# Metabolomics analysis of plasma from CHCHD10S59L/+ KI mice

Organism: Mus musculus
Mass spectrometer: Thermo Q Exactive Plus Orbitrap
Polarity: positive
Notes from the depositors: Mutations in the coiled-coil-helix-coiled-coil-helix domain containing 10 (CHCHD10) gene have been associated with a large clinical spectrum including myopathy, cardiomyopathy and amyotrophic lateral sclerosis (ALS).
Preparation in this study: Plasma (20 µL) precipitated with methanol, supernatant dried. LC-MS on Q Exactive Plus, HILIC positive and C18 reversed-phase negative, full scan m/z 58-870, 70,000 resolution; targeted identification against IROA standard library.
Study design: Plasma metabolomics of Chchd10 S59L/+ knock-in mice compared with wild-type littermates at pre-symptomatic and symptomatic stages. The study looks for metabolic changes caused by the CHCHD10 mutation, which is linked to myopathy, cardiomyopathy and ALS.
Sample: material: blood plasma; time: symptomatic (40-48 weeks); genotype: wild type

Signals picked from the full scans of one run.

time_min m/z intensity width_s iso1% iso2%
5.34 372.312 1.9e6 6 25 4
5.35 305.135 3.2e5 11 - -
5.36 102.128 6.4e5 8 8 -
5.38 59.061 3.5e5 47 - -
5.40 170.118 7.9e5 5 12 -
5.40 116.082 4.6e5 6 - -
5.40 173.093 3.7e5 5 - -
5.40 171.077 3.3e5 5 - -
5.40 330.203 3.2e5 5 - -
5.40 125.071 2.5e5 39 - -
5.40 153.066 2.4e5 6 - -
5.40 346.223 2.6e5 6 - -
5.41 365.107 4.5e5 16 - -
5.41 189.087 4.0e5 5 - -
5.41 223.989 3.8e5 20 - -
5.42 478.238 4.8e5 6 27 -
5.42 368.281 3.6e5 6 26 -
5.43 143.082 2.8e5 5 - -
5.44 325.249 5.4e5 2 21 -
5.44 297.182 5.1e5 6 25 -
5.44 196.108 2.4e5 9 - -
5.46 242.150 5.2e5 5 - -
5.48 252.160 3.0e5 6 - -
5.49 112.076 6.2e5 24 - -
5.52 360.229 2.5e5 7 - -
5.55 134.118 1.1e6 7 7 -
5.56 267.117 1.7e6 4 14 5
5.56 192.123 3.1e5 8 - -
5.57 300.193 4.3e5 10 - -
5.57 659.484 2.9e5 9 76 -
5.59 86.061 6.4e5 94 6 -
5.60 189.087 2.9e5 2 - -
5.61 160.108 2.5e5 5 - -
5.63 192.160 5.4e5 7 - -
5.63 321.218 5.2e5 6 20 -
5.64 202.144 2.7e5 6 - -
5.65 344.281 5.9e5 5 25 -
5.65 115.124 3.2e5 124 - -
5.68 74.061 9.1e5 26 - -
5.71 321.130 2.5e5 2 - -
5.71 130.159 6.1e5 71 12 -
5.73 180.087 4.9e5 3 - -
5.73 380.096 4.3e5 1 - -
5.73 324.130 2.6e5 1 - -
5.73 221.093 3.7e5 5 - -
5.75 112.076 5.6e5 2 9 -
5.78 315.229 5.0e5 8 21 -
5.78 174.124 3.4e5 5 - -
5.79 305.135 6.3e5 6 11 -
5.79 319.151 3.9e5 2 13 -
5.80 120.081 3.2e5 14 - -
5.80 215.176 3.4e5 8 18 -
5.80 172.120 3.3e5 6 - -
5.84 116.108 5.6e5 7 8 -
5.84 98.097 2.7e5 7 - -
5.85 131.090 5.7e5 176 8 -
5.86 112.076 6.4e5 7 - -
5.87 363.229 4.8e5 6 24 -
5.87 608.387 3.0e5 5 36 -
5.88 287.234 8.2e5 6 - -
5.88 681.498 5.0e5 3 - -
5.90 681.999 3.5e5 3 46 -
5.90 335.197 7.5e5 4 17 -
5.90 112.076 6.1e5 1 - -
5.90 238.144 2.5e5 4 - -
5.92 61.041 6.9e5 3 - -
5.92 114.092 6.3e5 59 - -
5.92 345.276 6.3e5 3 21 -
5.92 112.076 5.9e5 5 9 -
5.92 70.066 4.5e5 8 - -
5.93 191.107 7.5e5 9 - -
5.93 359.328 3.2e5 3 23 -
5.93 100.113 2.6e5 74 - -
5.93 143.073 2.5e5 2 - -
5.93 243.171 2.5e5 5 - -
5.93 120.081 5.1e5 11 - -
5.93 374.209 4.2e5 2 22 -
5.94 226.144 1.2e6 13 15 -
5.94 166.087 7.0e5 24 - -
5.94 157.076 4.7e5 4 - -
5.94 144.081 1.8e6 4 12 -
5.94 132.081 1.1e6 4 10 -
5.94 72.082 1.0e6 76 - -
5.94 170.060 7.5e5 4 13 -
5.94 120.102 3.8e5 111 - -
5.95 130.066 8.0e5 3 9 -
5.95 337.213 4.7e5 2 21 -
5.95 380.097 3.6e5 4 - -
5.95 143.073 3.3e5 2 - -
5.95 158.084 3.3e5 5 - -
5.95 117.058 2.7e5 3 - -
5.95 246.134 2.6e5 7 - -
5.95 160.076 2.5e5 4 - -
5.96 209.093 1.1e6 3 12 -
5.96 243.054 5.0e5 2 - -
5.96 192.066 4.6e5 3 - -
5.96 181.109 3.7e5 3 11 -
5.96 227.080 1.8e6 2 13 -
5.96 316.249 3.7e5 4 16 -
5.96 341.306 3.3e5 5 22 -
5.96 327.117 3.2e5 1 - -
5.98 249.062 2.0e6 2 12 -
5.98 343.110 4.2e5 2 18 -
5.99 385.037 4.5e5 2 13 -
5.99 186.161 2.8e5 3 - -
6.01 173.079 5.5e5 4 7 -
6.02 116.108 4.4e5 3 7 -
6.02 170.079 5.9e5 2 - -
6.02 217.105 4.8e5 5 9 -
6.03 174.124 5.2e5 4 9 -
6.04 215.126 2.9e5 5 - -
6.05 61.041 6.2e5 6 - -
6.05 282.230 3.3e5 2 - -
6.06 226.864 2.9e5 4 - -
6.07 201.093 3.1e5 13 - -
6.08 327.117 8.4e5 9 15 -
6.08 867.822 2.9e5 1 - -
6.08 364.932 1.0e6 7 - -
6.08 83.061 1.0e6 6 - -
6.09 156.063 4.1e5 6 - -
6.10 132.004 1.2e6 8 - -
6.10 737.362 6.9e5 5 53 -
6.10 184.058 3.9e5 4 - -
6.10 805.350 8.5e5 6 18 -
6.10 839.344 5.2e5 4 147 -
6.10 92.982 4.4e5 6 - -
6.11 771.356 8.0e5 6 - -
6.11 228.085 6.9e5 7 - -
6.11 135.003 2.4e5 7 - -
6.11 170.079 1.5e6 8 - -
6.11 80.949 1.0e6 6 - -
6.12 500.907 1.1e6 6 - -
6.12 91.981 1.0e6 8 - -
6.12 703.368 4.1e5 5 - -
6.12 840.846 2.7e5 4 - -
6.13 668.872 9.0e5 6 - -
6.13 805.850 4.5e5 6 - -
6.13 227.043 4.1e5 4 - -
6.14 128.071 1.3e6 5 - -
6.15 261.132 3.3e5 9 - -
6.15 194.115 2.5e5 8 - -
6.15 202.069 7.5e5 10 12 -
6.15 90.987 3.5e5 5 - -
6.15 799.834 2.9e5 2 - -
6.16 319.151 1.5e6 5 14 -
6.16 226.987 5.2e5 2 - -
6.16 82.946 5.3e5 2 - -
6.17 80.949 2.1e6 4 - -
6.17 230.064 2.1e6 4 8 -
6.17 420.886 1.7e6 4 7 32
6.17 352.899 1.2e6 4 7 39
6.17 488.874 1.1e6 6 - -
6.17 556.861 8.5e5 9 12 33
6.17 624.849 8.3e5 6 11 31
6.17 692.837 6.2e5 9 11 -
6.17 347.232 5.8e5 3 - -
6.17 760.825 4.8e5 4 18 37
6.17 200.053 3.5e5 2 - -
6.17 302.197 2.5e5 7 - -
6.17 211.070 1.1e6 4 - -
6.17 72.082 4.8e5 1 - -
6.17 490.871 3.4e5 5 - -
6.17 245.075 3.1e5 4 - -
6.17 342.141 2.7e5 8 - -
6.19 410.858 2.7e5 2 - -
6.19 210.111 5.7e5 3 - -
6.19 86.061 5.6e5 1 - -
6.19 281.905 5.5e5 3 - -
6.19 352.185 3.5e5 3 - -
6.21 61.041 6.1e5 5 - -
6.21 167.093 5.5e5 7 11 -
6.22 86.061 5.7e5 2 - -
6.22 623.319 9.9e5 3 31 8
6.22 601.337 6.9e5 3 32 7
6.22 645.301 5.3e5 3 26 -
6.22 583.326 1.2e6 3 30 8
6.22 80.949 9.9e5 3 - -
6.23 267.117 8.4e5 4 13 5
6.23 123.056 2.6e5 3 - -
6.24 266.056 4.4e5 2 - -
6.24 141.066 5.4e5 3 8 -
6.24 288.038 2.6e5 2 - -
6.25 211.054 8.7e5 6 - -
6.25 112.076 4.8e5 16 13 -
6.27 118.066 5.9e5 4 13 22
6.27 86.061 5.3e5 2 - -
6.27 414.014 4.1e5 5 12 -
6.27 482.001 3.4e5 6 - -
6.27 131.050 2.4e5 5 13 -
6.27 288.218 4.1e5 2 16 -
6.27 278.038 3.9e5 5 - -
6.27 549.989 3.6e5 6 - -
6.28 149.060 3.6e5 6 - -
6.28 248.126 7.9e5 7 - -
6.28 194.118 4.3e5 8 - -
6.29 211.069 8.4e5 1 - -
6.29 347.232 4.2e5 1 - -
6.30 186.161 2.7e5 3 - -
6.30 194.118 3.7e5 1 - -
6.31 289.101 6.7e5 2 13 -
6.31 102.128 2.7e5 33 - -
6.32 123.100 3.6e5 18 - -
6.32 194.118 3.6e5 1 - -
6.33 124.087 5.0e5 35 11 -
6.33 158.154 3.9e5 32 13 -
6.33 432.323 2.4e5 2 30 -
6.34 181.109 1.3e6 2 8 -
6.34 282.230 9.4e5 2 14 -
6.34 158.118 5.0e5 5 9 -
6.34 59.061 4.3e5 19 - -
6.34 237.197 3.4e5 2 13 -
6.34 222.149 2.8e5 2 - -
6.34 136.112 5.9e5 26 - -
6.34 112.076 5.2e5 16 - -
6.34 150.128 4.7e5 20 - -
6.34 130.159 3.9e5 33 11 -
6.35 196.145 5.0e5 2 14 -
6.35 152.107 2.5e5 3 - -
6.35 106.087 1.7e6 53 - -
6.35 113.071 5.4e5 2 8 -
6.35 74.061 5.3e5 26 - -
6.35 283.112 3.8e5 2 14 -
6.35 214.144 2.6e5 3 - -
6.36 102.092 1.8e6 2 5 -
6.36 61.041 7.3e5 31 - -
6.36 194.118 4.0e5 7 - -
6.36 479.303 3.5e5 4 27 -
6.36 184.170 2.6e5 20 - -
6.36 173.079 5.0e5 21 9 -
6.37 364.122 1.3e6 4 14 -
6.37 319.151 6.9e5 3 17 -
6.37 114.092 5.3e5 28 - -
6.37 197.069 2.5e5 4 - -
6.37 555.294 5.6e5 3 28 -
6.37 327.117 3.0e5 4 - -
6.38 176.129 5.6e5 3 8 16
6.38 573.305 2.4e5 3 35 -
6.38 223.142 9.7e5 4 10 -
6.40 140.071 4.2e5 3 9 -
6.40 230.064 1.4e6 2 8 -
6.40 211.069 1.1e6 2 8 -
6.40 347.232 8.4e5 1 19 -
6.40 80.949 8.4e5 4 - -
6.40 170.118 8.3e5 1 - -
6.40 210.111 6.4e5 1 - -
6.40 114.067 6.1e5 26 - -
6.40 104.108 4.4e5 2 - -
6.40 113.072 3.9e5 1 - -
6.40 143.082 3.6e5 2 - -
6.40 82.946 3.4e5 3 - -
6.40 111.056 3.4e5 2 - -
6.40 245.075 3.3e5 1 - -
6.40 352.185 3.3e5 1 17 -
6.40 97.040 3.0e5 2 - -
6.40 210.161 2.8e5 1 - -
6.40 173.093 2.8e5 1 - -
6.40 325.249 2.7e5 1 - -
6.40 200.053 2.5e5 1 - -
6.40 342.141 2.5e5 2 - -
6.40 337.261 2.5e5 1 - -
6.43 237.158 5.6e5 4 13 -
6.45 86.061 5.6e5 18 - -
6.45 100.113 2.5e5 37 - -
6.46 74.061 4.3e5 5 - -
6.47 74.097 1.5e6 35 - -
6.48 104.071 3.7e5 14 - -
6.48 288.172 2.6e5 3 24 -
6.48 88.076 1.7e6 38 - -
6.48 122.082 1.0e6 5 5 -
6.48 301.213 3.7e5 4 17 -
6.48 526.294 3.0e5 4 28 -
6.49 146.118 3.2e5 4 - -
6.50 497.348 5.1e5 3 28 -
6.50 150.078 4.4e5 3 8 -
6.50 194.118 3.5e5 4 - -
6.51 246.207 3.6e5 4 15 -
6.51 111.092 2.5e5 8 - -
6.52 133.106 1.2e6 2 - -
6.53 449.373 9.4e5 3 31 4
6.53 427.391 6.4e5 3 28 -
6.53 502.294 3.1e5 4 - -
6.53 492.252 2.7e5 3 24 -
6.54 112.076 4.9e5 6 - -
6.54 364.122 7.0e5 2 14 -
6.55 374.209 2.8e5 3 31 -
6.56 215.176 3.5e5 6 15 -
6.56 329.143 3.0e5 4 20 -
6.56 312.041 1.4e6 5 10 -
6.56 397.131 3.4e5 4 - -
6.58 475.366 4.4e5 3 - -
6.58 70.066 4.0e5 36 - -
6.60 273.218 3.4e5 3 14 -
6.60 185.165 1.5e6 3 10 -
6.61 567.239 4.3e5 6 29 -
6.62 74.061 4.7e5 14 - -
6.63 246.207 6.8e5 3 - -
6.64 59.061 4.5e5 12 - -
6.64 151.084 2.4e5 3 - -
6.65 230.064 7.1e5 6 7 -
6.65 210.111 6.4e5 1 - -
6.65 170.118 5.5e5 5 8 -
6.65 114.067 5.1e5 9 - -
6.65 211.069 5.0e5 6 - -
6.65 143.082 4.0e5 1 - -
6.65 347.231 3.7e5 1 17 -
6.65 111.056 3.6e5 2 - -
6.65 325.249 3.5e5 1 17 -
6.65 173.093 3.5e5 1 - -
6.65 113.071 3.4e5 2 - -
6.65 330.203 3.1e5 1 - -
6.65 189.087 2.9e5 1 - -
6.65 97.040 2.7e5 8 - -
6.65 125.071 2.6e5 1 - -
6.65 81.046 2.6e5 7 - -
6.66 172.095 1.2e6 7 - -
6.66 362.021 4.7e5 6 14 -
6.66 120.102 3.8e5 35 - -
6.66 319.151 3.0e5 3 11 -
6.66 83.061 1.3e6 37 - -
6.66 116.107 1.1e6 4 6 -
6.66 86.061 5.8e5 13 - -
6.67 118.066 2.7e5 7 - -
6.67 132.066 2.6e5 10 - -
6.68 72.082 1.1e6 33 - -
6.68 123.045 1.0e6 6 - -
6.68 338.245 5.3e5 8 - -
6.69 421.341 1.7e6 3 25 4
6.69 147.044 5.7e5 6 - -
6.69 478.294 2.4e5 4 - -
6.69 119.050 8.6e5 6 10 -
6.69 112.076 5.2e5 8 - -
6.70 399.359 7.6e5 3 28 -
6.70 249.160 4.3e5 3 19 -
6.71 548.276 2.7e5 2 37 -
6.72 437.315 7.4e5 2 27 10
6.72 242.020 4.9e5 2 10 8
6.73 96.922 2.8e5 2 - -
6.73 854.574 4.3e5 3 51 20
6.73 363.206 3.2e5 2 16 -
6.73 192.040 3.2e5 2 - -
6.74 61.041 5.2e5 3 - -
6.74 818.609 2.7e5 3 58 23
6.74 257.994 6.4e5 2 10 13
6.74 264.845 2.6e5 2 - -
6.74 258.900 2.4e5 2 - -
6.74 133.106 7.0e5 5 8 -
6.74 564.250 4.5e5 3 32 -
6.76 123.928 3.4e5 1 - -
6.76 208.014 1.3e6 5 - -
6.78 502.294 7.4e5 5 - -
6.78 83.061 8.0e5 2 - -
6.79 74.061 3.3e5 4 - -
6.79 794.619 1.9e6 5 - -
6.79 712.655 1.5e6 5 13 -
6.79 796.617 1.4e6 5 15 36
6.79 462.767 9.3e5 5 - -
6.79 630.691 5.9e5 5 9 22
6.79 540.250 4.8e5 3 - -
6.80 294.844 1.5e6 6 4 5
6.80 61.041 5.1e5 3 - -
6.80 126.921 4.5e5 7 - -
6.80 578.206 2.6e5 4 25 28
6.80 79.990 3.2e5 6 - -
6.80 503.297 2.5e5 5 - -
6.81 546.729 1.5e6 5 9 15
6.81 376.808 1.3e6 6 6 16
6.81 210.883 8.0e5 6 - -
6.81 188.069 4.8e5 7 - -
6.81 444.795 4.5e5 7 - -
6.81 442.797 9.8e5 10 - -
6.81 528.757 4.8e5 10 - -
6.81 714.653 4.4e5 5 - -
6.81 694.683 3.6e5 8 - -
6.81 778.645 2.9e5 8 - -
6.81 696.681 2.6e5 7 - -
6.81 60.045 2.5e5 4 - -
6.82 216.064 6.7e5 7 9 -
6.82 88.076 7.6e5 3 - -
6.82 109.917 3.0e5 5 - -
6.83 86.061 4.5e5 3 11 -
6.83 828.533 3.2e5 3 49 -
6.83 145.109 2.6e5 2 - -
6.84 526.759 1.1e6 10 9 -
6.84 190.912 8.8e5 10 - -
6.84 610.721 4.9e5 8 - -
6.84 532.704 3.0e5 5 - -
6.84 280.819 8.2e5 5 - -
6.84 88.076 8.1e5 1 - -
6.84 358.836 6.8e5 9 - -
6.84 114.893 6.5e5 5 - -
6.84 282.817 4.9e5 4 - -
6.84 150.059 3.5e5 1 - -
6.84 534.701 3.2e5 3 - -
6.84 380.096 3.0e5 1 - -
6.84 258.900 2.6e5 1 - -
6.84 510.785 2.5e5 1 - -
6.84 448.742 2.4e5 8 - -
6.85 83.061 8.0e5 3 - -
6.85 790.577 4.0e5 3 56 -
6.85 848.619 2.5e5 3 - -
